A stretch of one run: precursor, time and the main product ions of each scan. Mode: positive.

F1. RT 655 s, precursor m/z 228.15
214.2540 76
143.0853 45
131.0832 57
119.0853 67
119.0807 53
109.0983 44
105.0702 68
105.0673 83
93.0704 91
93.0677 67
91.0527 100
91.0500 58
79.0523 93
77.0359 71
67.0521 47
57.0684 66
55.0546 60
55.0525 89

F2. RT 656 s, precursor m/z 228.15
214.2559 72
214.2477 63
121.0635 48
119.0837 79
109.0631 45
105.0701 68
105.0673 73
105.0644 61
93.0676 100
91.0553 55
91.0527 75
79.0535 57
79.0510 54
77.0395 50
77.0371 58
57.0684 66
55.0535 52
55.0514 53

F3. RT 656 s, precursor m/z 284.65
279.0996 58
279.0926 84
233.0862 43
227.1450 68
227.1407 53
210.1212 45
210.1151 43
201.0440 77
198.1188 49
198.1149 61
197.1340 43
164.9173 50
154.0427 54
154.0375 100
131.0831 44
119.0822 43
107.0842 45
81.0670 42

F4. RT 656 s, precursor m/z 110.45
93.0433 9
91.0553 4
91.0513 7
80.9722 3
79.0548 4
79.0523 5
77.0408 4
77.0383 7
77.0358 7
67.0543 5
67.0520 6
65.0362 7
64.9253 7
62.9275 23
59.0719 31
58.0642 100
55.0525 8
51.0211 4

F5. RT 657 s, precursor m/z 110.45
103.9537 3
93.0447 6
93.0420 7
91.0541 5
91.0514 5
79.0536 5
79.0511 5
77.0371 10
67.0532 7
66.0340 3
65.0385 5
65.0363 7
64.9254 6
62.9276 23
59.0709 24
58.0643 100
55.0535 7
51.0211 4

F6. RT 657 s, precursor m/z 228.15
214.2478 49
119.0853 56
119.0823 49
109.0617 55
105.0688 51
105.0659 66
95.0842 49
93.0677 69
91.0541 99
91.0514 100
83.0470 49
81.0683 52
79.0524 54
77.0371 68
67.0532 49
57.0695 51
57.0673 56
55.0525 66

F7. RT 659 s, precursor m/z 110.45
103.9536 3
93.0419 9
91.0540 4
91.0513 4
79.0523 6
77.0383 6
77.0359 7
67.0543 4
67.0509 4
66.0306 3
65.0374 7
64.9265 5
64.9242 5
62.9275 24
59.0709 31
58.0642 100
55.0535 10
51.0211 4

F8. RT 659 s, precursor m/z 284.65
264.1162 18
264.1116 21
262.1169 74
246.0876 17
233.0884 49
228.1511 14
227.1471 83
199.1219 21
198.1208 100
197.1104 19
182.0315 17
156.0406 18
156.0371 21
156.0336 24
155.0514 17
155.0427 16
154.0410 81
110.0637 16

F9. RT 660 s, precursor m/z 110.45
103.9537 3
93.0460 6
93.0433 6
91.0514 5
91.0487 3
79.0524 6
77.0371 8
70.0647 3
67.0532 6
66.0329 3
65.0374 9
64.9265 6
64.9242 5
62.9276 26
59.0720 26
58.0643 100
55.0535 10
51.0221 3

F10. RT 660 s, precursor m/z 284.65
264.1118 19
262.1239 23
262.1193 45
262.1148 77
235.0881 18
233.0863 42
227.1557 21
227.1451 91
199.1260 21
199.1200 18
198.1209 100
198.1170 88
179.0345 21
156.0425 24
156.0372 25
155.0480 19
155.0445 18
154.0393 97

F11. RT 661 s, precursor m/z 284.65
264.1095 17
263.1226 13
262.1148 52
246.0834 12
235.0924 12
233.0885 36
232.0780 14
227.1472 62
199.1180 15
198.1189 100
197.1145 14
182.0373 13
182.0335 14
156.0372 24
155.0480 20
155.0445 17
154.0393 71
110.0623 15

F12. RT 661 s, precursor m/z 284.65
264.1140 19
264.1094 27
262.1169 58
262.1124 56
262.1033 19
235.0837 19
233.0905 37
233.0863 48
232.0800 17
227.1450 100
226.1391 18
198.1169 99
182.0353 18
172.0636 20
156.0389 30
155.0480 19
155.0427 22
154.0410 92

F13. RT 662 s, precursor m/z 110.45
105.0673 3
93.0460 7
93.0419 5
91.0554 3
91.0527 4
79.0523 4
77.0359 5
69.0426 3
67.0520 5
65.0419 3
65.0385 7
65.0362 5
64.9253 5
62.9275 19
59.0709 21
58.0642 100
55.0535 6
51.0211 3

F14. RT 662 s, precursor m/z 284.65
264.1162 17
262.1192 47
262.1101 39
246.0811 17
235.0837 20
233.0948 26
233.0884 25
233.0841 46
227.1450 66
201.0441 17
199.1219 18
198.1287 23
198.1189 85
198.1149 65
156.0389 38
155.0445 20
154.0410 100
154.0323 19

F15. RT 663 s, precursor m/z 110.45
103.9550 3
93.0432 7
91.0553 3
91.0526 5
79.0523 5
77.0383 6
69.0426 3
67.0531 7
66.0340 3
66.0317 3
65.0407 4
65.0373 6
64.9253 7
62.9286 21
59.0708 28
58.0642 100
55.0524 6
51.0211 4

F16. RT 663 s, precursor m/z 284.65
262.1213 29
262.1168 60
262.1100 35
233.0968 24
233.0925 33
233.0883 30
233.0840 26
228.1446 23
227.1534 32
227.1470 54
227.1428 47
201.0439 25
198.1187 100
156.0371 26
155.0426 23
154.0496 28
154.0461 43
154.0426 65

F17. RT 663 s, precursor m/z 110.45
93.0432 9
91.0553 4
91.0526 4
91.0499 4
79.0548 3
79.0523 8
77.0407 4
77.0358 7
67.0555 4
67.0520 7
66.0328 4
65.0362 7
64.9264 5
62.9286 24
59.0719 32
58.0642 100
55.0535 10
51.0221 4

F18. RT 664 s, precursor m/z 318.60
303.1570 11
303.1497 20
303.1423 12
275.1571 9
275.1478 7
167.0441 7
166.0495 10
165.0470 100
164.9172 7
164.0387 10
161.0943 8
154.1176 7
133.0998 8
119.0837 9
105.0672 7
98.9807 6
69.0706 6
57.0694 12

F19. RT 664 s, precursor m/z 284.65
279.0926 100
279.0879 43
262.1192 38
262.1124 35
227.1577 41
227.1429 75
227.1365 36
201.0440 64
198.1248 35
198.1188 55
164.9191 49
159.1139 35
156.0389 48
154.0375 76
147.1148 37
133.0999 39
119.0837 48
55.0535 40

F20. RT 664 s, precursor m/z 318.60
304.1576 11
303.1571 19
303.1498 38
303.1449 22
254.2449 10
173.0945 11
167.0460 10
166.0514 11
166.0478 14
165.0453 100
154.1264 10
154.1211 13
147.1148 11
111.1148 9
98.9807 9
97.1015 9
69.0671 12
55.0514 11

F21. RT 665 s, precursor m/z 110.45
103.9551 3
93.0433 8
91.0540 5
91.0513 4
79.0560 3
79.0523 5
77.0371 7
70.0623 2
69.0683 2
69.0426 3
67.0532 6
66.0340 3
65.0374 6
64.9265 6
62.9275 23
59.0719 25
58.0642 100
55.0535 7

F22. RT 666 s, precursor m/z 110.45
103.9537 2
93.0474 4
93.0433 5
91.0541 5
79.0561 3
79.0536 5
77.0384 6
77.0359 5
67.0521 6
66.0340 2
66.0318 3
65.0374 6
64.9265 5
62.9287 21
59.0720 25
58.0643 100
55.0535 7
51.0211 5

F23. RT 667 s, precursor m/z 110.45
93.0433 6
91.0527 6
80.9722 4
79.0523 6
77.0359 7
69.0438 3
67.0555 4
67.0520 6
65.0385 6
65.0362 6
64.9253 6
62.9275 25
59.0719 25
58.0642 100
55.0535 6
55.0514 6
51.0241 3
51.0221 5

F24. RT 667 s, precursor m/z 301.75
243.1346 57
225.1290 43
224.1464 48
224.1401 65
222.1396 51
222.1354 51
210.1253 56
199.1496 51
197.1321 42
157.1034 50
157.0998 79
155.0812 42
143.0836 42
107.0827 48
105.0716 76
105.0673 100
105.0644 89
57.0684 84

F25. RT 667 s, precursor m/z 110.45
103.9536 2
93.0433 7
91.0540 5
80.9722 3
80.0477 2
79.0536 5
77.0371 7
70.0635 2
69.0426 2
67.0520 5
66.0340 3
65.0374 7
64.9265 5
62.9275 22
59.0719 25
58.0642 100
55.0535 7
51.0211 3

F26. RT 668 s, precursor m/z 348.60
339.1558 52
339.1429 41
331.2067 29
327.0783 30
327.0732 35
307.2207 40
307.2060 33
303.1425 48
303.1376 62
303.1327 66
203.0474 35
195.1131 35
186.9106 34
183.1849 62
120.1000 100
120.0954 34
105.0673 28
102.0899 31

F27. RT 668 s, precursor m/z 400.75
397.2405 19
397.2069 19
389.3175 19
387.1738 19
385.2372 29
379.0708 19
375.2268 39
375.2187 37
375.2133 32
374.2214 100
327.0783 24
327.0732 31
238.1240 25
238.1197 21
165.0886 22
164.9281 20
164.9245 26
164.9191 71

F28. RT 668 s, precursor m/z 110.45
103.9537 3
93.0433 6
91.0527 5
80.9735 3
79.0511 6
77.0383 6
77.0359 6
69.0438 2
67.0532 6
66.0329 4
65.0374 7
64.9253 4
62.9286 23
59.0709 29
58.0642 100
55.0566 3
55.0525 8
51.0221 3

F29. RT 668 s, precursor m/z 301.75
243.1347 34
239.1628 31
225.1501 44
224.1423 89
222.1396 42
221.1281 27
210.1253 45
210.1070 100
207.1184 29
199.1418 28
197.1302 40
175.1098 34
164.9209 37
157.0999 36
119.0807 36
109.0983 28
107.0827 29
105.0673 64

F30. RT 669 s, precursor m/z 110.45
93.0433 6
91.0540 5
91.0500 4
79.0548 4
79.0523 6
77.0408 4
77.0383 7
77.0359 7
69.0695 3
67.0532 6
66.0317 3
65.0374 7
64.9253 6
62.9275 23
59.0719 27
58.0642 100
55.0535 8
51.0211 4

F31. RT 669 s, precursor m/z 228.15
209.1538 49
209.1497 73
161.0980 67
161.0927 84
133.1032 49
119.0822 52
119.0470 61
105.0716 50
105.0673 76
105.0644 50
93.0704 65
93.0677 71
91.0527 100
77.0371 58
58.0653 93
58.0632 76
57.0694 85
55.0525 65

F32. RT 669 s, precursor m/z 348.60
339.1585 20
339.1507 31
336.2511 35
331.1863 19
318.3079 23
307.2159 18
303.1376 17
303.1328 18
183.1812 18
132.0993 23
120.0985 100
102.0928 32
102.0900 40
102.0871 30
88.0742 21
58.0632 29
57.0705 20
57.0673 18

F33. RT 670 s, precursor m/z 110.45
93.0473 4
93.0432 7
93.0405 6
91.0526 5
79.0523 4
77.0383 8
77.0358 7
69.0414 4
67.0531 5
66.0317 4
65.0362 8
64.9264 5
64.9242 5
62.9275 24
59.0719 28
58.0642 100
55.0535 11
51.0221 5

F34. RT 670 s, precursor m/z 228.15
209.1536 61
161.0979 69
161.0943 85
119.0837 54
105.0687 56
93.0717 52
93.0689 85
93.0662 63
91.0526 92
79.0535 50
79.0510 46
77.0395 49
77.0370 57
67.0520 44
58.0642 92
57.0694 100
55.0545 57
55.0514 49

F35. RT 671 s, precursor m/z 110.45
103.9521 3
93.0432 7
91.0513 6
80.9709 3
79.0523 5
77.0370 7
69.0426 3
67.0531 4
66.0328 3
65.0385 5
65.0362 7
64.9253 6
62.9275 20
59.0719 24
58.0642 100
55.0556 6
55.0535 9
51.0221 4

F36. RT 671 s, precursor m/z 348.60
339.1582 20
336.2611 15
336.2508 14
327.0756 19
326.9740 15
318.3076 16
318.2951 17
203.0493 16
121.1020 13
121.0989 13
120.1076 21
120.1000 100
102.0899 35
102.0856 14
88.0741 18
58.0631 21
57.0704 22
57.0662 15

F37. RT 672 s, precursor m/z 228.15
209.1536 76
161.0925 61
128.0614 45
119.0852 73
119.0821 96
105.0686 91
93.0703 100
91.0553 75
91.0526 90
81.0707 45
81.0682 48
79.0523 54
77.0383 80
60.0785 56
58.0642 84
58.0620 78
57.0683 84
55.0535 80

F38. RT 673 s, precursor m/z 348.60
339.1507 28
335.2171 30
331.1837 29
329.1711 33
327.0783 40
326.9692 28
318.3004 43
318.2954 29
203.0555 27
203.0495 52
164.9245 30
164.9209 26
120.1000 100
120.0970 100
109.0983 28
102.0885 68
88.0729 40
58.0632 36

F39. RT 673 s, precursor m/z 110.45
103.9522 3
93.0433 10
91.0513 5
80.9723 4
79.0523 6
77.0359 9
69.0449 3
67.0543 5
66.0329 4
65.0396 3
65.0362 7
64.9265 6
62.9275 26
59.0719 27
58.0642 100
55.0535 9
51.0231 3
51.0211 3

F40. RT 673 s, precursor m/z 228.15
226.0800 48
209.1497 76
121.0619 55
119.0853 61
119.0501 40
111.0438 41
107.0464 44
105.0673 67
93.0690 89
93.0649 60
91.0527 100
79.0523 72
79.0498 49
77.0383 86
60.0796 45
58.0621 77
57.0684 96
55.0535 68

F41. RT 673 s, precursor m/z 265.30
256.2635 77
256.2590 72
185.1300 59
159.1192 69
157.0963 64
147.1148 75
145.0990 87
145.0956 66
133.1032 63
119.0838 80
109.1012 56
107.0842 62
105.0659 87
95.0828 100
91.0527 78
57.0705 55
57.0684 59
55.0525 71

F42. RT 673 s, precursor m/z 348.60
343.1905 40
335.2299 37
335.1631 36
333.2050 46
333.1999 47
331.1863 60
327.0860 39
327.0809 37
327.0733 46
326.9641 47
164.9281 35
164.9209 45
164.9173 51
143.0836 44
120.0985 100
102.0900 45
98.9849 37
57.0684 42

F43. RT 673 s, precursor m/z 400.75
397.1874 13
395.1783 15
385.2014 16
375.2133 13
374.1997 16
373.3502 33
373.3421 26
372.3473 100
372.3392 69
354.3374 31
354.3321 37
354.3242 23
327.0783 15
180.8932 13
164.9281 20
164.9245 23
164.9173 39
107.0842 13

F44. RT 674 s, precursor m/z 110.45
103.9537 3
93.0420 7
91.0528 4
80.9711 3
79.0524 6
77.0372 7
67.0544 5
67.0521 7
65.0386 6
65.0363 6
64.9288 3
64.9243 5
62.9276 22
59.0720 24
58.0643 100
55.0556 4
55.0525 7
51.0211 4

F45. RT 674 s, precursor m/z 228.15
209.1539 71
209.1499 68
133.0984 55
129.0676 49
121.0636 53
119.0838 72
105.0703 67
105.0674 53
93.0704 68
93.0677 96
91.0528 100
79.0524 73
77.0396 48
77.0372 54
58.0632 76
57.0684 58
55.0536 81
55.0515 84

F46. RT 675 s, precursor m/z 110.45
103.9522 3
93.0433 8
91.0527 4
80.9710 3
80.0490 3
79.0523 6
77.0396 5
77.0371 10
67.0520 8
66.0340 3
66.0317 4
65.0362 9
64.9253 6
62.9275 22
59.0719 32
58.0642 100
55.0525 8
51.0221 3

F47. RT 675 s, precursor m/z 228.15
209.1558 72
209.1497 94
121.0604 55
119.0868 55
119.0822 66
105.0673 84
93.0704 92
93.0677 100
91.0540 82
91.0514 96
81.0683 67
79.0536 68
77.0396 55
77.0371 76
67.0520 57
58.0642 80
57.0684 99
55.0535 81

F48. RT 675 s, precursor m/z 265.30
263.0861 69
263.0792 91
256.2680 72
256.2613 53
161.0944 58
159.1157 62
157.1016 61
145.1024 45
143.0819 45
142.0729 52
119.0853 50
105.0687 68
95.0828 50
81.0670 46
71.0836 50
57.0684 100
57.0662 72
55.0525 59

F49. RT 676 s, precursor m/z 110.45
93.0433 7
91.0540 5
80.9723 3
79.0536 3
79.0511 3
77.0371 7
70.0647 4
69.0438 3
67.0532 5
66.0329 5
65.0374 6
64.9276 4
64.9253 7
62.9275 25
59.0709 24
58.0642 100
55.0535 7
51.0211 3

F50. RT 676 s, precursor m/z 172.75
149.0229 28
149.0195 28
135.0423 39
132.0993 25
109.0983 35
107.0464 34
105.0687 32
95.0842 25
91.0527 38
81.0683 30
79.0548 26
79.0523 22
70.0635 40
67.0532 100
65.0374 40
62.9264 30
58.0642 22
55.0535 75

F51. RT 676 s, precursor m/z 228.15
209.1517 80
131.0832 48
121.0604 80
119.0822 78
111.0438 59
107.0479 47
105.0687 72
105.0659 66
93.0704 78
93.0677 100
91.0527 88
81.0695 49
79.0536 64
77.0371 74
58.0653 49
58.0632 60
57.0673 65
55.0525 97

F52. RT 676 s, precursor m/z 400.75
394.3165 21
394.3082 32
393.3081 100
393.3025 60
372.3446 10
336.3155 13
336.3026 13
335.3173 13
335.3019 56
290.2574 10
290.2503 24
290.2407 33
268.2755 11
268.2664 37
268.2617 43
164.9173 17
164.9137 14
126.0503 37

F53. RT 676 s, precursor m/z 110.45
103.9551 3
103.9522 3
93.0433 8
91.0540 4
80.9735 2
79.0523 5
77.0371 6
70.0635 2
67.0555 3
67.0520 4
66.0329 4
65.0362 7
64.9253 7
62.9286 19
59.0719 18
58.0642 100
55.0525 6
51.0211 6

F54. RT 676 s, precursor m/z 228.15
209.1558 52
209.1497 50
145.0973 36
129.0691 36
119.0853 65
119.0807 41
107.0842 42
105.0687 50
105.0658 47
93.0676 100
91.0540 67
91.0513 71
79.0523 79
77.0371 66
58.0632 51
55.0556 39
55.0535 50
55.0514 45

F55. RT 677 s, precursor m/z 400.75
395.3067 4
394.3081 19
393.3080 100
393.2858 5
389.1929 4
375.2051 5
351.2734 5
336.3103 13
335.3019 63
327.0733 6
291.2508 9
290.2407 33
269.2628 11
268.2594 40
164.9155 13
142.0210 6
126.0519 43
95.0841 5

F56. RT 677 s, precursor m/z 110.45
103.9551 3
93.0473 4
93.0433 9
91.0554 4
91.0513 4
80.9710 3
79.0523 6
77.0371 10
67.0520 8
66.0317 3
65.0362 8
64.9253 6
64.9231 4
62.9275 28
59.0719 34
58.0642 100
55.0525 8
51.0211 4

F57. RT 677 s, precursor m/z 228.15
209.1537 98
209.1477 66
165.0526 48
131.0832 47
119.0822 54
105.0673 64
93.0704 91
93.0676 100
91.0554 66
91.0527 84
83.0469 52
81.0683 51
79.0536 57
79.0511 46
77.0383 84
58.0632 58
57.0684 83
55.0525 82

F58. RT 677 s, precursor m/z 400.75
395.3151 5
394.3081 31
393.3053 100
379.2185 5
375.1480 4
373.1983 6
351.2839 6
336.3077 11
335.3044 62
327.0834 4
291.2460 13
290.2455 37
269.2628 12
268.2617 54
164.9209 14
142.0227 5
127.0563 4
126.0503 46

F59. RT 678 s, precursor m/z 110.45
103.9522 3
93.0460 5
93.0433 7
91.0527 5
79.0561 3
79.0536 4
77.0384 6
69.0438 3
67.0532 5
66.0318 3
65.0363 7
64.9265 4
64.9242 5
62.9275 24
59.0720 25
58.0643 100
56.0486 3
55.0535 6

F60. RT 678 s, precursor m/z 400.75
394.3250 9
394.3167 22
394.3083 27
394.3027 15
393.3054 100
336.3130 11
336.3053 12
336.2975 10
335.3046 61
335.2968 50
290.2504 28
290.2456 46
269.2699 9
269.2653 11
269.2583 9
268.2641 39
164.9192 10
126.0504 37

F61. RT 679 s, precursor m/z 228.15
224.1255 48
209.1579 83
209.1538 66
209.1498 56
121.0635 53
119.0823 53
105.0688 75
105.0659 57
95.0855 48
93.0717 61
93.0677 100
91.0527 98
81.0683 48
79.0523 48
77.0384 72
77.0359 82
57.0684 61
55.0525 65

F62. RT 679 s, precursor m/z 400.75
395.3124 4
394.3138 20
393.3109 100
387.2044 4
383.1846 4
373.2120 4
372.3501 10
336.3053 12
335.2994 51
327.0759 5
291.2533 7
291.2437 5
290.2456 40
269.2653 8
268.2618 45
164.9174 9
142.0227 5
126.0519 37

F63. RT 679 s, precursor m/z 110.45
103.9552 3
93.0434 9
91.0528 6
79.0524 6
77.0372 9
70.0636 3
69.0439 3
69.0415 3
67.0544 5
66.0341 3
66.0318 4
65.0374 10
64.9254 6
62.9276 26
59.0720 32
58.0643 100
57.0695 3
55.0525 6

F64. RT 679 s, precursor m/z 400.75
394.3141 20
393.3335 7
393.3085 100
393.2778 9
385.2349 6
373.3560 8
372.3504 21
354.3325 15
336.3081 13
335.3022 68
327.0787 7
291.2511 10
290.2482 43
269.2677 9
268.2620 42
186.9089 8
164.9193 19
126.0520 43

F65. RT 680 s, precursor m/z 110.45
93.0461 6
93.0420 6
91.0528 4
80.9723 4
79.0549 4
79.0524 5
77.0372 7
69.0427 3
67.0533 5
66.0318 3
65.0363 5
64.9265 6
62.9276 26
59.0720 24
58.0643 100
55.0546 7
55.0525 7
51.0242 3

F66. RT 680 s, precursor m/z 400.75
399.1823 11
394.3141 22
393.3057 100
389.1906 9
385.2046 8
374.3549 8
373.3479 18
373.1906 8
372.3504 54
355.3399 9
354.3351 21
336.3055 11
335.3022 51
290.2482 41
269.2654 11
268.2574 33
164.9193 14
126.0505 42

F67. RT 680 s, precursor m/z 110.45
93.0460 5
93.0420 6
91.0527 5
91.0500 3
79.0548 4
79.0524 5
77.0384 6
67.0544 5
67.0521 5
65.0374 6
64.9265 5
62.9276 21
59.0730 19
59.0709 22
58.0643 100
55.0535 8
55.0504 4
51.0231 4

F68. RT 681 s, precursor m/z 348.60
338.2776 49
338.2698 71
338.2646 52
338.2569 72
331.1992 58
327.0810 97
327.0709 51
326.9617 49
268.2711 52
268.2642 54
268.2573 65
203.0495 56
164.9228 58
164.9156 60
133.1032 53
119.0807 50
98.9822 100
98.9794 64

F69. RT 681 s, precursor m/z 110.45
93.0433 6
91.0554 4
91.0514 6
79.0536 5
77.0396 4
77.0371 8
69.0438 3
67.0521 7
66.0352 3
66.0329 4
65.0385 8
65.0363 7
64.9254 4
62.9276 21
59.0730 21
58.0643 100
55.0535 10
51.0201 3

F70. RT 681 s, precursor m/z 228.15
226.0779 46
209.1559 71
145.0990 53
121.0620 54
119.0838 58
109.0983 39
107.0813 43
105.0673 58
95.0814 42
93.0690 100
91.0567 38
91.0514 59
79.0524 48
77.0371 85
67.0532 43
58.0643 44
57.0673 64
55.0525 82

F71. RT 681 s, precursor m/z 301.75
165.0689 14
165.0490 77
165.0454 100
164.9210 15
164.9174 16
164.9138 22
159.0786 22
157.0964 14
155.0830 20
145.1007 16
119.0838 18
111.0779 13
109.1027 13
105.0659 20
93.0677 14
67.0532 13
67.0509 13
55.0525 19

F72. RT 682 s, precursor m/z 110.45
103.9552 4
93.0447 6
93.0420 7
91.0528 6
80.9711 3
79.0537 7
77.0372 9
67.0533 8
66.0307 3
65.0397 4
65.0374 8
64.9265 4
62.9265 21
59.0709 22
58.0643 100
55.0536 8
55.0515 6
51.0211 4

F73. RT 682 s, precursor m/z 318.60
315.1902 15
303.1624 14
303.1575 28
303.1478 37
275.1693 13
275.1530 12
215.0275 12
180.8934 13
166.0498 15
165.0455 100
119.0839 11
119.0824 11
109.1013 11
107.0829 14
98.9823 15
88.0216 11
69.0684 12
67.0533 11

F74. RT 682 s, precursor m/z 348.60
339.2700 22
339.2623 27
338.2727 48
338.2649 100
338.2546 19
331.1995 13
329.2072 13
328.0823 14
327.0787 24
327.0711 14
210.1093 14
203.0537 14
203.0497 18
164.9211 28
119.0870 13
98.9850 15
95.0843 18
88.0203 15

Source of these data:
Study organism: Water
Material: drinking water passive sampler extract
Method: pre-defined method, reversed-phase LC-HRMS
